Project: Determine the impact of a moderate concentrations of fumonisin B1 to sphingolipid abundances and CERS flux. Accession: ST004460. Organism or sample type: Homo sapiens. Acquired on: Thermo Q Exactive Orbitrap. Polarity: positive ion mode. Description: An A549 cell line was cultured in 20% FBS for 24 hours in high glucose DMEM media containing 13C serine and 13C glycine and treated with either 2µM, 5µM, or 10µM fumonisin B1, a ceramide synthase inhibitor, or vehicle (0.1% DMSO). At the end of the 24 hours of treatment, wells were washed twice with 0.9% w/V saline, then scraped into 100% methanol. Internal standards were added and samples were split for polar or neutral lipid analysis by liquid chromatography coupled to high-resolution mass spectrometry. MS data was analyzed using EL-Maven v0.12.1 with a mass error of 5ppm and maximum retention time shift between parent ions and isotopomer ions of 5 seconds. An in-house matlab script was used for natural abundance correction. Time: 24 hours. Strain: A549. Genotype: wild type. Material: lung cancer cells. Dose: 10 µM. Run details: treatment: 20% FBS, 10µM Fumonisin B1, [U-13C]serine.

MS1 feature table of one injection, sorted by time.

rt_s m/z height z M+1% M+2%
841 829.718 1.7e6 1 63 -
841 638.638 2.0e5 1 40 -
841 853.707 5.9e5 1 51 -
841 620.627 3.7e5 1 40 -
841 851.700 3.6e5 1 61 -
841 660.615 3.3e5 - - -
841 618.620 2.5e5 - - -
841 916.679 2.3e5 1 53 -
841 619.623 2.0e5 - - -
841 636.631 1.7e5 1 52 -
841 658.612 1.4e5 - - -
841 860.734 1.4e5 - - -
841 841.725 1.3e5 - - -
842 894.698 1.5e6 1 54 -
842 671.560 3.2e5 1 55 -
842 666.605 5.1e5 1 48 10
843 631.568 3.2e5 1 50 -
844 2034.561 2.6e5 1 188 -
844 998.794 1.4e5 - - -
845 1026.297 6.2e5 2 201 -
845 637.626 3.7e5 1 38 -
845 832.683 2.1e5 1 54 20
845 646.642 1.5e5 1 43 -
845 686.636 1.3e5 1 28 -
846 846.295 3.9e5 1 72 59
846 942.695 3.5e5 1 68 -
847 783.759 1.7e5 - - -
848 786.640 4.2e5 1 51 23
848 778.803 2.0e5 1 53 -
851 1419.936 1.8e5 1 84 39
851 1414.981 3.6e5 1 90 37
851 859.701 3.0e5 - - -
852 946.729 2.2e5 - - -
853 858.697 5.2e5 - - -
854 947.733 1.6e5 1 32 -
854 812.656 1.4e5 1 54 39
854 369.352 1.3e5 1 30 -
854 828.687 2.7e5 - - -
854 804.687 2.6e5 1 54 17
854 842.738 2.3e5 - - -
855 840.732 1.8e5 1 67 -
855 862.713 1.5e5 1 63 -
855 864.720 2.3e5 - - -
855 621.631 1.5e5 1 39 -
856 829.691 1.5e5 - - -
857 1591.446 3.0e5 1 108 96
857 1369.919 2.0e5 1 80 38
857 1590.446 1.6e5 - - -
858 1364.964 3.9e5 1 76 35
858 884.713 6.1e5 1 57 18
859 1402.981 1.2e5 1 80 46
859 854.702 2.1e5 1 53 -
859 712.683 1.4e5 1 51 -
860 897.635 1.6e5 1 52 -
861 1351.377 1.6e6 1 115 85
861 558.560 2.2e5 1 45 -
862 1350.377 1.3e6 - - -
862 852.683 1.3e5 - - -
864 830.702 7.2e5 1 55 16
864 664.652 1.7e5 1 30 -
865 1440.994 2.9e5 1 93 50
865 1446.953 1.2e5 1 58 -
866 556.531 1.8e5 - - -
866 673.631 8.2e5 - - -
866 690.608 2.8e5 1 41 -
866 1326.280 1.5e5 1 64 -
866 769.712 1.4e5 - - -
866 614.624 1.3e5 - - -
867 650.646 1.4e6 - - -
867 651.649 1.1e6 - - -
867 672.628 1.1e6 - - -
867 867.722 4.5e5 1 57 17
867 922.728 4.2e5 1 55 -
867 865.715 3.9e5 1 59 -
867 616.631 3.4e5 1 39 -
867 856.717 2.4e5 1 68 -
867 1395.933 1.2e6 1 79 36
867 1373.952 6.6e5 1 75 35
867 1417.916 3.7e5 1 88 41
867 908.713 2.3e5 1 53 -
867 1439.897 1.5e5 1 97 53
867 661.539 1.3e5 1 53 -
868 900.803 5.2e5 1 70 23
868 656.583 5.1e5 1 47 -
868 1164.705 1.5e5 - - -
869 605.550 3.2e5 1 47 -
869 862.788 1.5e5 1 83 -
870 689.718 3.4e5 1 61 14
870 706.745 3.3e5 1 50 -
870 565.557 3.2e5 1 38 -
870 583.567 3.1e5 1 43 -
870 768.709 3.0e5 - - -
870 868.679 4.0e5 1 49 -
870 700.650 3.5e5 1 46 13
870 658.650 1.9e5 - - -
870 934.728 1.3e5 1 65 -
871 830.665 7.4e5 1 63 109
871 854.653 2.1e5 1 52 -
871 659.654 1.6e5 - - -
871 800.691 1.5e5 1 61 -
871 676.661 1.4e5 - - -
871 660.657 6.1e5 1 42 10
871 678.668 4.7e5 1 37 10
871 852.647 2.1e5 - - -
871 689.645 1.9e5 1 55 -
871 997.629 1.9e5 1 68 -
871 698.643 1.3e5 - - -
873 1165.708 1.5e5 - - -
875 856.681 4.2e5 1 60 85
876 647.560 9.0e5 1 43 9
876 587.586 5.3e5 1 30 -
876 341.305 3.0e5 1 20 -
876 607.567 1.5e6 1 37 -
876 642.604 1.1e6 1 37 9
876 665.571 1.3e5 - - -
878 609.573 1.3e5 - - -
878 880.717 1.3e5 - - -
878 894.694 8.9e5 - - -
879 1378.978 1.5e5 1 94 43
879 1421.949 1.3e6 1 88 40
879 1399.967 7.1e5 1 90 38
879 1443.931 4.3e5 1 87 48
880 1465.913 1.9e5 1 95 47
880 895.698 4.8e5 1 25 -
880 1437.920 1.3e5 - - -
881 1139.323 1.1e6 - - -
882 1137.324 3.3e5 2 187 -
883 2257.617 1.6e5 1 137 -
884 1139.823 9.2e5 2 75 -
885 920.710 7.5e5 1 58 -
886 652.662 2.8e5 - - -
886 668.620 4.2e5 1 47 10
886 676.649 2.4e5 1 48 -
887 654.668 8.2e5 1 40 9
887 673.575 2.7e5 1 43 18
887 653.665 1.9e5 - - -
887 696.688 1.5e5 1 51 -
888 946.728 3.3e5 1 57 -
888 882.687 2.3e5 1 49 -
888 1410.953 2.1e5 1 51 -
888 880.681 1.7e5 1 71 -
888 633.583 2.6e5 1 57 -
889 1387.967 1.3e5 1 80 44
889 1664.462 1.3e5 - - -
889 1404.994 4.8e5 1 82 38
889 920.313 3.1e5 1 83 65
889 1409.950 2.5e5 - - -
891 1467.010 2.3e5 1 77 -
891 1665.463 2.1e5 1 127 -
891 829.727 3.5e5 1 64 -
891 551.504 2.7e5 1 45 -
892 678.667 1.7e5 1 47 -
892 1366.979 1.2e5 1 87 37
893 826.778 3.7e5 - - -
893 1469.947 2.9e5 1 104 58
894 1447.965 8.7e5 1 87 46
894 1425.983 4.1e5 1 98 51
894 924.738 3.9e5 - - -
894 648.657 3.3e5 1 42 -
894 666.668 2.5e5 1 48 -
894 1491.929 1.6e5 - - -
895 688.650 1.6e5 - - -
895 646.650 1.3e5 - - -
895 944.710 2.7e5 1 56 -
896 923.732 1.1e6 - - -
897 694.636 2.4e5 1 50 -
897 659.598 1.3e5 - - -
898 699.591 1.4e5 1 54 -
899 860.712 3.2e5 1 56 -
900 1375.968 2.9e5 1 84 35
901 1397.949 5.3e5 1 79 41
901 1392.994 1.0e6 1 82 38
901 948.744 2.9e5 1 69 24
901 1419.932 1.9e5 1 71 -
902 1435.965 2.2e5 1 88 -
902 1431.010 4.2e5 1 93 44
909 856.716 1.5e5 1 54 -
909 1473.980 3.6e5 1 91 48
909 1453.001 1.6e5 1 56 24
909 820.849 1.4e5 1 73 -
909 1496.965 1.3e5 - - -
910 1469.025 7.6e5 1 96 47
910 886.727 6.4e5 1 57 -
910 1826.514 1.3e5 1 139 -
910 922.274 1.2e5 2 163 -
911 575.504 3.9e5 1 43 -
911 1830.514 1.8e5 1 89 -
911 924.273 1.7e5 1 53 -
911 1469.937 1.6e5 - - -
911 1250.851 1.3e5 - - -
911 888.734 1.3e5 - - -
912 1401.983 1.4e6 1 88 44
912 1445.946 8.2e5 1 92 -
912 1467.928 3.9e5 1 89 -
912 1439.936 1.6e5 1 109 61
913 923.773 2.2e5 - - -
913 913.747 1.6e5 - - -
915 721.578 1.6e5 1 50 -
915 794.724 1.2e5 - - -
915 699.597 8.1e5 1 47 10
